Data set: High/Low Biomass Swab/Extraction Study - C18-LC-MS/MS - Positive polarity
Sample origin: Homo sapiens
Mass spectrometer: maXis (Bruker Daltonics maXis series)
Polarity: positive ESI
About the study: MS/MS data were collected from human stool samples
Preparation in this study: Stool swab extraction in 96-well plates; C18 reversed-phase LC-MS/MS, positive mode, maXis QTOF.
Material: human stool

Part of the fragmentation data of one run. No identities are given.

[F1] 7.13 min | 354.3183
97.1028/313 113.0769/313 133.0814/385 143.0932/319 242.9363/319 285.1499/319 313.2035/379 331.3016/999 343.0812/343 354.3173/680

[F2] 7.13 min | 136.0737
87.9078/379 94.0648/248 95.0876/366 104.0263/313 117.9699/248 124.9347/418 125.9390/261 136.0770/999

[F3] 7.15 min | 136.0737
131.0502/519 136.0715/999

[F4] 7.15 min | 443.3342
105.0325/108 163.0718/130 208.1471/113 254.1011/149 255.1245/111 313.2070/111 317.1815/113 388.4326/172 400.2013/130 443.3344/999

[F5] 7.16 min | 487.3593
172.0999/101 173.0794/96 212.0925/105 227.1494/131 254.0950/181 277.1758/98 335.3040/99 447.3823/110 485.1154/999 487.3626/488

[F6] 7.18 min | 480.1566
167.0549/539 223.0630/398 225.0501/507 248.9838/357 282.0535/348 297.0848/736 298.0862/360 299.0633/999 300.0664/344 337.1046/489

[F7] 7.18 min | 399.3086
137.0859/173 249.0544/155 310.0940/170 312.3106/141 337.1087/190 338.1206/135 355.1991/135 357.1991/179 358.2069/190 399.3063/999

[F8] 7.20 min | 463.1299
207.0354/429 225.0412/999 248.9895/442 254.0986/731 265.0241/476 267.0038/537 283.0298/516 299.0599/919 441.8319/429 461.2264/469

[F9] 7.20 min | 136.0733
109.0767/504 136.0741/999

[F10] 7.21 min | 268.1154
87.0487/345 97.1029/634 126.0930/309 172.0960/497 187.1530/350 209.0804/365 212.1447/335 229.2155/533 247.2372/345 268.1149/999

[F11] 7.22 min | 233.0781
87.0461/233 88.0514/243 112.0725/174 116.0280/211 145.0381/261 160.9864/203 162.0072/149 172.0937/400 192.0990/196 233.0779/999

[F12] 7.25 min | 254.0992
87.0414/349 97.1028/208 101.0587/286 140.0393/238 161.1277/208 172.0960/999 173.0958/301 177.0568/227 242.9827/312 254.0998/702

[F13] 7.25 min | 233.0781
87.0505/161 130.0822/111 131.0365/129 172.0977/247 173.1029/116 175.1019/158 175.1203/116 193.0038/114 209.0660/158 233.0791/999

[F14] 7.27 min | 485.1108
239.0871/590 252.1100/579 267.0451/601 311.1447/704 338.1091/999 351.2341/601 356.1397/590 416.2035/669 422.2159/590 461.1704/738

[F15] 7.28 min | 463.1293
163.0717/617 200.9757/659 207.0376/797 209.0601/691 223.0626/924 226.0425/606 227.0443/680 297.0749/999 299.0541/733 460.7948/606

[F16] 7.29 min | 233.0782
77.0351/204 130.0913/220 145.0308/227 148.0900/171 149.0909/210 172.0963/444 173.1002/332 191.1411/246 192.1815/187 233.0805/999

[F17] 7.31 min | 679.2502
297.0557/49 313.7843/49 337.1060/679 338.1055/83 363.0620/53 365.1374/999 366.1393/328 367.1379/49 399.1320/49 448.3457/49

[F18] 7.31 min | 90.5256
88.0243/999

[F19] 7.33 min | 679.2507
162.1868/36 277.0928/33 336.7944/34 337.1048/366 338.1086/95 365.1357/999 366.1382/163 366.2350/38 367.1349/74 374.2079/50

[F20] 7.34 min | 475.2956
251.0464/668 307.1109/638 308.1153/595 323.0506/386 363.1786/999 364.1817/680 365.1286/625 419.2339/533 455.3271/398 475.2969/827

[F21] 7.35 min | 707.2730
133.0859/516 222.1371/557 272.8629/491 307.1945/426 319.1531/500 337.1070/720 337.2214/491 365.1408/999 365.9124/426 366.1395/909

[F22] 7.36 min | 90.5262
79.0143/373 88.0234/366 90.5255/999

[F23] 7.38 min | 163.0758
105.0321/474 115.9617/402 122.0581/391 145.1028/546 163.0779/999

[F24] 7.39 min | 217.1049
97.9924/212 144.0820/136 147.9861/166 158.0800/226 175.1020/163 177.1310/156 180.0856/123 183.1024/136 195.0589/126 217.1064/999

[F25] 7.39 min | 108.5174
86.0204/906 97.5167/999

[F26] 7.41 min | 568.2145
117.0949/158 172.0974/192 251.1282/284 254.1026/294 337.1046/999 338.1056/282 341.1985/146 365.1451/211 369.1260/148 564.9868/151

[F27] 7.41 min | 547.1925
218.9251/200 263.1288/239 337.1035/654 338.1426/239 349.1586/253 365.1413/236 453.1201/204 503.7168/197 545.4014/999 545.4589/204

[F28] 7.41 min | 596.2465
249.0450/261 282.1351/523 312.1069/288 312.1913/330 337.1033/439 338.1097/387 364.9970/345 365.1338/999 437.0725/288 594.2157/293

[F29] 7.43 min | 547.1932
89.0561/239 283.8989/259 337.1041/676 337.1777/218 338.1093/307 360.9587/251 412.1374/307 544.2589/230 544.3102/226 545.4026/999

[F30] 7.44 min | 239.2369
89.0598/413 105.0325/663 121.1000/500 125.0303/653 154.0351/528 163.0794/672 172.0959/999 187.0104/586 188.1132/442 198.0888/490

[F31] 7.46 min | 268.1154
155.1573/349 172.0959/712 191.0971/328 203.1376/445 208.0953/383 220.0410/322 227.1132/390 229.2125/322 247.0531/349 268.1137/999

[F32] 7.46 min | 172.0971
87.0467/371 110.9806/304 114.0957/250 133.0743/486 169.9547/74 172.0999/999

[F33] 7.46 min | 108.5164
77.9996/917 87.0133/835 89.0091/770 98.0165/999

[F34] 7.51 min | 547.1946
226.9488/703 232.1175/642 233.0792/581 337.1047/999 338.1037/795 361.0081/622 404.2047/540 460.0276/479 490.2870/489 544.3474/500

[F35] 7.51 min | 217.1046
87.0450/213 94.9617/167 97.9924/160 145.0693/199 172.0922/142 176.0926/178 177.0622/156 187.0894/167 201.1451/114 217.1034/999

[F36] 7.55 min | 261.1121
117.0648/628 148.1192/644 167.1055/950 194.0079/950 200.9731/950 228.0493/886 229.1284/709 233.1030/644 242.0973/999 242.1468/805

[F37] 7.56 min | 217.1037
95.0179/198 95.0857/247 98.1086/331 158.0778/420 175.0967/228 176.9987/104 177.1283/307 189.1139/168 201.1846/188 217.1038/999

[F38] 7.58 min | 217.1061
105.0326/116 135.9269/144 150.1004/154 153.0893/171 156.1375/178 158.0818/157 174.0907/140 177.1232/133 199.0921/171 217.1064/999

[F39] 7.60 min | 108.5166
97.5142/999 98.5109/627

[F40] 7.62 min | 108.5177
108.0534/999

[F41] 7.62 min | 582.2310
107.9707/220 116.0903/193 208.1015/226 267.1519/286 278.1898/190 337.1042/999 338.1151/210 350.2582/206 365.1339/203 488.3390/206

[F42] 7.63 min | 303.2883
123.1214/911 126.0931/867 137.0743/911 187.9744/691 199.0528/602 217.0875/999 234.0664/573 242.0789/705 287.0637/558 289.2777/573

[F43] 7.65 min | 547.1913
133.0906/142 186.1090/186 217.0727/125 233.0771/280 337.1049/999 338.1104/272 340.1233/139 431.2561/144 462.0724/161 545.3930/128

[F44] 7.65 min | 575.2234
190.1049/224 197.0577/197 239.0844/240 261.1121/201 337.1067/999 338.1062/193 365.1355/559 366.1362/338 377.1216/236 511.3399/201

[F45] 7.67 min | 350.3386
111.1127/170 169.1600/178 198.8984/178 217.1986/201 220.1121/279 291.0046/186 320.2553/213 325.9339/178 335.2821/197 350.3431/999

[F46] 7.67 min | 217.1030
97.1029/208 145.0669/276 158.0819/265 161.9946/156 168.0500/245 172.0973/198 193.0012/265 202.0964/224 208.8046/182 217.1029/999

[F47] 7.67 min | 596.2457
172.0999/276 215.0912/281 254.1019/537 283.1488/301 291.1233/397 291.6799/331 337.1099/356 365.1348/999 366.1317/311 536.3381/306

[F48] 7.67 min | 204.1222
87.0524/679 101.0588/693 125.0214/666 133.1043/999 161.1051/813 163.1252/679 179.9842/746 184.0937/813 187.0948/746 201.1366/839

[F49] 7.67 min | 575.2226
118.9741/378 233.0878/295 261.1054/404 265.1449/321 325.9519/352 329.2553/331 337.1022/999 403.2299/456 572.2828/326 573.3011/466

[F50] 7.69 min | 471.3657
150.1271/101 163.0796/111 172.1011/127 193.1311/101 219.1723/101 225.1075/108 250.0909/110 268.1644/103 469.3851/167 471.3641/999

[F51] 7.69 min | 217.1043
80.9472/283 97.9885/248 132.9897/248 153.9391/341 158.0797/277 163.0897/266 172.1209/318 183.1105/294 198.1001/248 217.1063/999

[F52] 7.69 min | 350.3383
124.1184/269 142.1270/278 152.0938/278 226.1020/264 226.1229/259 230.1499/273 278.1267/288 311.2259/259 333.2976/259 350.3427/999

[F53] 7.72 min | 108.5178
99.0166/999 99.9109/416

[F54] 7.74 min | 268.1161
101.0621/310 123.1148/212 172.1005/775 181.1573/216 186.1124/999 186.1552/241 187.1194/400 203.1211/241 214.1099/273 258.9082/277

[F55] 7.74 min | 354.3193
95.0838/352 113.0819/369 114.0809/369 143.1243/386 158.0887/409 214.9602/352 313.2916/443 331.2213/556 331.3051/999 352.3409/352

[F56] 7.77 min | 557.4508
261.1171/252 278.1103/280 300.7789/224 301.2101/999 302.2198/348 337.1033/532 338.1172/232 460.9196/236 498.2701/220 554.4487/276

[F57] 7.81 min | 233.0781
82.9431/122 87.0438/576 151.0859/147 158.0806/462 161.0925/147 169.1626/128 172.0608/181 172.1003/379 173.1031/153 233.0770/999

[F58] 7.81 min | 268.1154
87.0416/286 118.1104/272 136.1308/281 172.0976/535 174.1010/291 186.1126/713 225.1372/272 231.1038/249 253.1341/300 268.1157/999

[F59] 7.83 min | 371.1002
87.0468/811 257.1067/490 266.9997/500 267.0240/556 285.0055/999 339.0422/509 355.0734/575 356.0795/659 369.2988/848 369.3454/490

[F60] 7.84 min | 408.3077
170.2037/130 174.2059/163 221.1744/262 222.1788/166 250.1776/318 266.1723/178 360.3262/224 361.3139/140 393.2199/121 406.3279/999

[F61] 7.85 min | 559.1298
206.1326/190 223.0685/287 225.0668/355 301.0631/244 301.2115/343 357.0696/227 372.0999/284 373.1010/409 432.2513/167 559.1308/999

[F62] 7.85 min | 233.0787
87.0433/144 172.0966/540 173.0950/123 173.1133/129 175.0887/136 192.1292/168 196.1682/139 204.1194/126 207.0527/79 233.0791/999

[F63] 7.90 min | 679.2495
227.1494/37 337.1060/464 337.1633/35 338.1061/105 363.2175/44 365.1356/999 365.2022/53 366.1390/400 368.1318/33 423.2384/39

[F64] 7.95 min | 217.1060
112.0811/270 153.9416/316 156.9932/299 158.0712/316 158.1512/350 159.0827/270 160.1326/333 162.0909/293 201.1199/247 217.1096/999

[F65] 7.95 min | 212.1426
96.0888/237 105.0326/230 109.0975/195 120.0815/165 130.0916/283 132.0994/226 167.1416/153 170.0924/191 188.9679/230 212.1410/999

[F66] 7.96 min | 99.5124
89.0017/765 97.0171/999 97.0539/298 97.0852/195

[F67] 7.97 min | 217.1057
92.9133/267 105.0345/297 130.0869/297 158.0810/544 160.0839/302 173.0506/277 175.1124/311 183.1050/287 201.0943/292 217.1067/999

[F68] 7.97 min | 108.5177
98.5146/999 98.9473/303

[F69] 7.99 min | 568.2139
115.9659/127 130.0801/109 173.1066/179 195.0922/171 251.1179/137 254.1013/379 256.0558/113 337.1035/999 338.1097/351 338.2301/127

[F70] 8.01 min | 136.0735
87.0376/194 112.0431/173 113.8476/15 117.9592/188 120.0435/119 136.0761/999

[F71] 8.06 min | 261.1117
80.9436/796 129.8807/999 150.0662/767 162.0453/724 188.0861/738 200.1358/985 201.0662/999 204.1338/999 219.0457/753 245.0887/782

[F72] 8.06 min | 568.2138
96.0459/176 172.0976/178 251.1295/269 254.1043/263 255.1001/176 332.2458/168 337.1045/999 338.1062/180 551.4443/128 565.3931/126

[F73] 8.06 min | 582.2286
195.9930/248 238.1078/231 267.1584/243 268.1180/487 272.2003/281 305.9348/323 337.1062/999 338.1179/378 352.2227/235 365.1418/529

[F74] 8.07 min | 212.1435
85.1009/233 105.0338/316 109.0788/357 130.0870/476 135.0867/238 141.0742/321 149.0634/999 170.1001/305 195.1200/191 212.1420/896

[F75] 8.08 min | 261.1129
101.0648/192 121.1023/144 127.0751/163 136.0752/150 165.0915/173 194.0219/256 201.0578/166 201.1113/154 221.0749/186 261.1123/999

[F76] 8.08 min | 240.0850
81.0684/535 83.0881/726 87.0413/605 95.0847/545 113.1380/535 123.1148/596 172.0973/979 183.2047/525 209.0950/535 240.0830/999

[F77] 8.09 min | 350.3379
107.0883/599 114.0896/536 151.1544/515 152.1068/599 158.1012/599 195.0590/526 304.1396/515 308.3302/578 322.3118/694 333.3060/999

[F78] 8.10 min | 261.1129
100.8830/248 106.0150/175 109.0975/165 119.0479/147 135.1168/178 214.1477/147 219.1576/178 242.8405/141 243.1070/169 261.1122/999

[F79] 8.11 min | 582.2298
135.0035/222 172.0991/243 175.1100/211 267.1562/443 268.1162/316 301.2065/203 323.2299/225 337.1065/999 345.7455/283 381.1052/200

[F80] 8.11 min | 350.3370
101.0589/675 155.1205/858 172.0975/999 184.8932/661 203.9181/858 222.9323/760 256.1197/731 258.0739/675 267.1951/661 303.2388/675

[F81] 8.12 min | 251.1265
135.0405/425 135.0913/433 137.0767/260 164.1197/346 175.0837/283 193.0593/268 193.1146/385 233.0880/378 235.2054/299 251.1280/999

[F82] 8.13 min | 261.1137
102.0607/708 150.9956/872 168.9663/999 183.0809/835 183.1321/527 189.0959/945 191.0837/781 206.1300/799 207.1102/781 220.0444/854

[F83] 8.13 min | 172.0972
87.0461/851 113.0957/999 114.0938/653 118.1256/62 122.8458/160 127.0728/345

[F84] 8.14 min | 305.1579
122.0604/262 169.0516/410 228.0914/262 228.1395/287 263.1288/282 264.2620/247 271.7577/311 280.9023/232 303.2803/247 305.1618/999

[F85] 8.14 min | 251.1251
111.1128/721 139.0366/624 190.1010/735 191.0699/999 207.1331/805 209.0030/818 217.0289/805 232.2085/943 233.1092/624 234.1272/888

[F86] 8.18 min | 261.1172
135.0819/653 148.9502/641 186.1190/999 189.0004/864 190.1310/851 193.0977/629 203.1293/506 207.1357/740 219.1073/629 244.0654/592

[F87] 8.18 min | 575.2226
131.0319/375 221.1071/303 262.1103/333 293.1655/410 330.9457/303 337.1043/648 365.1348/999 396.9146/309 573.3843/446 573.4743/309

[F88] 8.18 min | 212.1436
130.0921/354 135.1160/186 149.0587/279 151.9399/261 166.0609/180 169.0979/279 170.0947/250 175.1018/110 195.1031/197 212.1413/999

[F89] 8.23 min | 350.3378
151.0955/381 206.0958/635 255.0549/432 269.0214/390 284.0936/398 307.1497/398 311.2435/491 333.1815/474 333.3024/779 350.3398/999

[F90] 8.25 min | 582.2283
172.0986/219 190.0597/215 217.0784/392 254.0997/231 268.1165/384 301.2199/260 337.1047/999 337.1522/272 365.1393/454 500.3352/268

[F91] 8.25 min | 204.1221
87.0431/736 101.0587/631 130.0824/605 162.0780/447 162.9043/749 163.9081/749 186.1278/670 187.1246/263 197.9881/513 204.1199/999

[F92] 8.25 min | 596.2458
172.0946/189 237.9696/157 246.1300/147 252.1828/138 254.1033/226 267.1298/157 331.2967/161 338.1159/205 365.1318/999 366.1465/223

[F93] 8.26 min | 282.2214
126.9517/336 134.0981/260 174.0957/255 186.1102/882 219.2133/270 265.1369/270 265.2505/336 266.1039/250 267.0161/285 282.2202/999

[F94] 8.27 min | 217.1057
80.9453/331 88.0756/304 101.0628/318 116.0366/377 150.0685/397 158.0777/324 159.0800/291 177.1177/311 187.1111/357 217.1068/999

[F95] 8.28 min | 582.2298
139.1068/325 185.1013/276 195.1283/335 259.1927/301 268.1194/524 268.1609/306 337.1055/999 338.1074/310 431.3922/325 579.3053/281

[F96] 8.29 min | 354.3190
131.0876/168 172.0947/115 201.1676/115 258.8664/124 313.2880/186 314.2886/157 331.3040/769 332.3073/341 333.3120/182 354.3183/999

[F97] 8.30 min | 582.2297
186.1151/309 187.1030/309 241.0930/270 267.1526/415 268.1141/661 329.3059/280 337.1031/999 338.1278/280 353.0851/275 365.1374/376

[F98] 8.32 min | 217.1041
124.1005/203 157.0677/298 158.0860/294 172.0946/221 175.0992/199 176.1162/235 177.0779/203 201.0857/253 201.1280/190 217.1052/999

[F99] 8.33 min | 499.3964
122.9272/232 153.0054/224 172.0972/249 267.1535/245 284.0195/232 302.7227/265 329.2328/224 365.1333/224 456.3502/323 499.3918/999

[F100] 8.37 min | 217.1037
83.0065/223 149.1203/304 158.0863/227 166.9899/227 172.1026/266 174.1011/206 175.1020/227 177.1178/227 200.0807/291 217.1068/999

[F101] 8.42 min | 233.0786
87.0446/563 126.0549/140 130.0913/155 172.0554/188 172.0986/579 173.1001/113 205.1403/167 214.0658/122 218.0930/167 233.0789/999

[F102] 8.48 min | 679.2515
165.0175/37 195.8123/51 337.1077/504 338.1058/156 339.1119/60 342.1653/41 365.1351/999 366.1378/166 367.1414/55 643.4372/37

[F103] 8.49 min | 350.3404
121.0980/918 194.1106/486 228.1156/495 232.1147/576 237.1947/513 266.1595/567 314.8458/477 316.1065/756 320.1882/486 350.3419/999

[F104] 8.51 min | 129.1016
87.0635/209 123.9921/239 129.1039/999

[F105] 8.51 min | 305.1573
114.0916/144 122.9603/170 180.8495/177 201.1563/155 202.0936/155 225.0895/159 282.9919/206 303.1244/147 303.1532/203 305.1527/999

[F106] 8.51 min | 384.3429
112.1188/400 127.1041/354 182.1190/354 247.0940/361 267.9266/322 303.3251/412 338.1022/329 338.3413/999 341.2792/406 382.2313/361

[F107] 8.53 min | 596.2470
111.8516/235 175.1256/208 190.0406/204 337.1095/204 338.1057/310 358.1050/242 365.1370/999 366.1355/288 367.1535/238 442.3251/227

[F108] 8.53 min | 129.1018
102.0666/281 111.0791/353 129.1057/999

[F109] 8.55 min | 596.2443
117.0905/145 210.1195/102 283.0453/114 312.7533/106 316.8699/121 329.1867/114 337.1046/171 365.1353/999 365.1888/231 366.1454/158

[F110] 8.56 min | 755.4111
269.9970/82 337.1007/134 338.1175/84 365.1367/999 365.1904/169 366.1428/143 367.1420/81 367.2563/90 414.2754/102 752.7740/105

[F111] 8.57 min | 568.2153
143.0767/85 172.1005/85 173.0978/108 177.1098/79 224.1064/78 254.1008/202 254.1665/73 337.1079/999 338.1049/362 365.1311/69

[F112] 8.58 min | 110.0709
95.7499/416 98.5206/416 99.5102/410 100.7074/139 108.5147/485 110.0718/999

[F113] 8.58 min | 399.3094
87.0469/252 96.1121/246 129.1024/196 184.8932/259 243.8515/219 352.8051/186 370.1887/196 397.3131/199 397.3935/236 399.3046/999

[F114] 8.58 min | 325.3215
124.1228/457 183.2047/491 184.0911/491 193.0814/457 195.0562/466 209.1380/440 266.1398/576 267.2651/999 279.0559/466 325.3240/737

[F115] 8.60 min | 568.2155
172.0972/129 184.9229/113 226.0541/106 254.0960/200 309.1629/114 315.1702/101 337.1048/999 338.1052/200 366.1259/137 565.3924/110

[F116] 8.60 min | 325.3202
98.9671/358 137.0929/327 157.1376/358 211.0949/333 230.2283/390 243.8949/402 285.2813/452 303.2836/333 323.3048/346 325.3178/999

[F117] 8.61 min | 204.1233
122.0713/331 130.0870/372 158.0811/317 161.0724/413 161.1026/358 162.9057/331 163.1049/324 163.9108/338 187.0976/317 204.1210/999

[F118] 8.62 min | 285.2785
89.0580/999 90.9783/749 112.0852/613 205.1909/613 216.9176/545 226.1768/738 247.2411/772 250.9690/545 267.1463/602 279.9069/591
